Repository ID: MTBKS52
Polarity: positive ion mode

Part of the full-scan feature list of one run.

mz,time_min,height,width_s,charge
500.520,15.97,2.1e1,5,-
517.375,15.97,1.1e1,4,-
105.958,15.97,1.1e1,8,-
499.387,15.97,9.1e0,4,-
596.615,15.98,4.3e1,5,-
839.499,15.98,3.7e1,9,-
553.548,15.98,3.1e1,4,-
702.690,15.98,2.8e1,7,-
494.470,15.98,2.6e1,13,-
627.549,15.98,1.3e1,5,-
624.633,15.99,3.9e1,4,-
593.593,15.99,3.5e1,5,-
834.550,15.99,3.3e1,19,-
611.639,15.99,3.1e1,6,-
756.722,15.99,1.9e1,4,-
470.478,15.99,1.8e1,5,-
511.514,15.99,1.8e1,4,-
715.191,15.99,1.7e1,2,-
621.613,16.00,4.2e1,3,-
524.514,16.00,4.2e1,4,-
674.665,16.00,3.5e1,11,-
384.354,16.00,2.5e1,8,-
545.475,16.00,1.6e1,5,-
519.466,16.00,1.4e1,7,-
707.508,16.00,1.4e1,3,-
751.505,16.00,1.3e1,5,-
621.408,16.00,1.3e1,4,-
732.729,16.00,1.2e1,4,-
676.665,16.01,4.1e1,6,-
560.516,16.01,3.9e1,5,-
466.409,16.01,1.5e1,4,-
579.565,16.02,4.1e1,18,-
601.553,16.02,2.9e1,6,-
586.544,16.02,2.8e1,3,-
647.631,16.02,2.7e1,4,-
589.552,16.02,2.2e1,4,-
835.551,16.02,2.1e1,5,-
527.542,16.02,1.9e1,6,-
484.375,16.02,1.1e1,4,-
607.602,16.02,4.1e1,7,-
